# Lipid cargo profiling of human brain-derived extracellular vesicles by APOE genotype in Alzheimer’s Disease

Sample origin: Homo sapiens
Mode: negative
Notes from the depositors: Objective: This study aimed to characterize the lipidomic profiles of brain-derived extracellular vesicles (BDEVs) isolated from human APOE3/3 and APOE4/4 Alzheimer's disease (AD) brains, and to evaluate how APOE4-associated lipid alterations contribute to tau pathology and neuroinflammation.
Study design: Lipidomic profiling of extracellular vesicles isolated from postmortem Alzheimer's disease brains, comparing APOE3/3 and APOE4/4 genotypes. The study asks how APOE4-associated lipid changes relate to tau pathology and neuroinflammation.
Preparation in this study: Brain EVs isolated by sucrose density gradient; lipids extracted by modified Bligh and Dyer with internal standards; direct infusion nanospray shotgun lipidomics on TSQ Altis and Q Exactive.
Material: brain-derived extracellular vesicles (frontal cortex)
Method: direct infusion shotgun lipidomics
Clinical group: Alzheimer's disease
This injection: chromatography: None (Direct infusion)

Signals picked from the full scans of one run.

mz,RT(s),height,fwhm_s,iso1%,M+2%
638.368,99,8.8e4,7,-,-
791.542,101,1.8e5,20,-,-
890.603,101,1.7e5,17,-,-
769.572,101,1.1e5,18,-,-
657.524,101,4.5e5,116,-,-
941.807,101,2.9e5,38,-,-
888.566,101,2.9e5,50,-,-
684.608,101,2.8e5,38,-,-
643.556,101,1.3e5,36,-,-
848.655,101,1.2e5,4,-,-
742.334,101,1.1e5,76,-,-
805.544,101,1.1e5,11,-,-
835.569,101,1.1e5,30,-,-
877.656,101,8.8e4,5,-,-
870.550,102,1.0e5,3,-,-
752.561,102,9.7e4,27,-,-
631.489,102,2.3e5,24,-,-
788.584,102,1.2e5,19,-,-
817.506,102,1.1e5,25,-,-
822.540,102,9.8e4,10,-,-
781.573,102,9.2e4,7,-,-
779.562,102,8.9e4,13,-,-
731.488,103,1.3e5,30,-,-
772.523,103,1.3e5,24,-,-
650.368,103,1.2e5,32,-,-
682.395,104,9.9e4,5,-,-
797.535,104,9.3e4,14,-,-
881.501,104,9.1e4,5,-,-
652.384,105,9.1e4,15,-,-
842.550,106,1.0e5,23,-,-
678.400,106,9.1e4,9,-,-
806.572,107,1.1e5,47,-,-
870.624,107,1.0e5,61,-,-
943.805,107,1.2e5,27,-,-
660.555,107,9.9e4,18,-,-
801.513,107,9.2e4,10,-,-
872.568,107,9.0e4,13,-,-
892.933,107,8.8e4,6,-,-
784.515,108,1.8e5,36,-,-
791.542,108,1.8e5,14,-,-
868.536,108,1.2e5,15,-,-
909.642,108,1.1e5,34,-,-
603.477,108,9.6e4,7,-,-
811.570,108,1.0e5,6,-,-
821.518,109,1.1e5,17,78,-
874.675,109,9.7e4,7,-,-
742.498,109,1.1e5,18,-,-
891.607,109,1.1e5,13,-,-
674.368,109,1.0e5,15,-,-
758.505,109,9.6e4,2,-,-
826.490,109,8.9e4,15,-,-
817.538,110,1.9e5,31,-,-
826.561,110,1.3e5,10,-,-
876.590,110,1.3e5,42,-,-
762.507,110,1.0e5,9,-,-
627.477,110,9.4e4,16,-,-
818.629,110,9.1e4,15,-,-
919.676,110,1.8e5,51,-,-
559.954,110,1.1e5,5,-,-
696.374,110,9.8e4,12,-,-
587.319,110,9.5e4,15,-,-
798.566,110,9.3e4,4,-,-
634.373,110,9.1e4,6,-,-
830.520,111,9.3e4,16,-,-
896.494,112,8.9e4,10,-,-
769.573,113,1.0e5,3,-,-
890.670,114,1.1e5,2,-,-
881.502,114,9.2e4,4,-,-
622.337,114,8.8e4,6,-,-
763.570,116,2.7e5,36,-,-
657.580,116,1.3e5,16,-,-
603.477,116,1.2e5,5,-,-
681.579,116,1.1e5,5,-,-
729.528,116,1.0e5,15,-,-
828.540,116,9.2e4,24,-,-
653.493,116,9.0e4,19,-,-
878.605,116,8.3e5,52,50,-
683.595,116,8.0e5,38,-,-
905.659,116,5.6e5,39,-,-
918.665,116,4.3e5,36,-,-
850.637,116,2.9e5,14,-,-
725.478,116,2.5e5,37,49,-
843.597,116,2.2e5,22,-,-
942.810,116,1.9e5,23,-,-
859.534,116,1.5e5,22,-,-
850.648,116,1.5e5,16,-,-
668.576,116,1.4e5,34,-,-
701.997,116,1.0e5,8,-,-
765.527,116,1.0e5,8,-,-
865.504,116,1.0e5,11,-,-
781.538,116,9.6e4,6,-,-
601.324,116,8.9e4,7,-,-
696.608,117,2.8e5,15,-,-
712.487,117,2.7e5,6,-,-
727.529,117,2.0e5,30,-,-
805.504,117,1.7e5,10,49,-
881.521,117,1.3e5,24,-,-
756.556,117,1.3e5,20,-,-
723.480,117,1.3e5,13,-,-
868.608,117,1.3e5,45,-,-
745.523,117,1.0e5,19,-,-
801.512,117,1.0e5,4,-,-
618.342,117,1.0e5,10,-,-
870.515,117,1.0e5,11,-,-
799.567,117,9.1e4,5,-,-
804.517,117,8.8e4,16,-,-
818.583,118,1.9e5,32,-,-
773.554,118,1.3e5,32,-,-
845.612,118,1.1e5,46,-,-
592.363,118,1.1e5,28,-,-
624.353,118,1.1e5,21,-,-
830.555,118,9.8e4,49,-,-
740.539,118,8.8e4,8,-,-
902.546,118,1.1e5,57,-,-
976.932,118,1.1e5,55,-,-
674.268,118,1.1e5,52,-,-
974.791,118,9.8e4,6,-,-
654.364,119,8.9e4,16,-,-
678.363,120,1.1e5,31,-,-
798.566,120,1.1e5,9,-,-
797.534,123,9.1e4,12,-,-
723.982,124,9.8e4,15,-,-
848.656,128,1.1e5,4,-,-
739.005,128,1.5e5,32,-,-
868.607,128,9.6e4,19,-,-
870.551,128,9.0e4,13,-,-
808.528,129,1.1e5,5,-,-
856.536,130,1.0e5,29,-,-
724.502,130,9.9e4,9,-,-
850.649,131,1.8e5,26,-,-
791.542,131,1.3e5,10,-,-
859.534,131,1.3e5,14,-,-
826.561,131,1.2e5,19,-,-
749.513,131,1.2e5,3,-,-
886.655,131,1.0e5,21,-,-
715.005,132,1.2e5,17,-,-
594.342,133,1.1e5,114,-,-
622.373,133,1.1e5,37,-,-
806.508,133,9.1e4,6,-,-
846.623,133,1.5e5,14,-,-
848.656,133,1.1e5,4,-,-
772.523,134,1.7e5,33,-,-
804.517,134,9.5e4,4,-,-
660.555,134,8.9e4,10,-,-
859.533,134,1.6e5,11,48,-
890.603,134,1.4e5,7,-,-
779.544,134,1.1e5,32,-,-
752.501,134,1.1e5,13,-,-
696.374,134,9.7e4,37,-,-
860.657,134,9.0e4,16,-,-
826.490,135,1.0e5,10,-,-
652.384,135,9.9e4,26,-,-
934.944,135,8.8e4,9,-,-
798.566,135,1.0e5,10,-,-
739.510,137,1.6e5,65,-,-
737.997,137,1.2e5,7,-,-
794.568,137,1.1e5,16,-,-
817.506,137,9.8e4,37,-,-
889.583,138,1.3e5,27,-,-
909.643,138,1.3e5,36,-,-
638.368,138,1.2e5,5,-,-
976.932,138,1.1e5,14,-,-
776.524,138,9.9e4,7,-,-
870.515,138,9.5e4,6,-,-
592.363,138,9.3e4,7,-,-
756.519,138,1.1e5,20,-,-
896.567,138,1.1e5,16,-,-
874.583,138,9.3e4,10,-,-
827.522,139,1.0e5,13,-,-
906.660,139,1.1e5,9,-,-
657.580,139,1.0e5,18,-,-
678.363,139,1.0e5,4,-,-
796.563,140,1.9e5,4,-,-
876.652,140,1.3e5,23,-,-
934.540,140,1.3e5,28,-,-
763.527,140,1.3e5,24,-,-
943.806,140,1.2e5,17,-,-
851.528,140,1.1e5,12,-,-
699.981,140,9.5e4,5,-,-
870.551,141,1.3e5,28,-,-
811.570,141,1.1e5,24,-,-
676.384,141,1.0e5,15,-,-
916.522,141,9.1e4,6,-,-
914.505,141,9.0e4,17,-,-
629.548,141,5.7e5,52,-,-
862.610,141,2.8e5,47,-,-
834.566,141,2.6e5,12,-,-
727.475,141,1.1e5,32,-,-
867.522,141,1.1e5,17,-,-
876.590,141,1.0e5,21,-,-
723.982,141,1.0e5,10,-,-
859.628,141,9.6e4,23,-,-
662.368,141,8.9e4,15,-,-
821.858,142,1.1e5,35,-,-
776.944,142,9.9e4,6,-,-
779.562,143,9.0e4,8,-,-
627.532,143,1.1e5,6,-,-
684.588,144,5.9e5,25,-,-
793.600,144,5.3e5,25,-,-
902.607,144,3.6e5,13,-,-
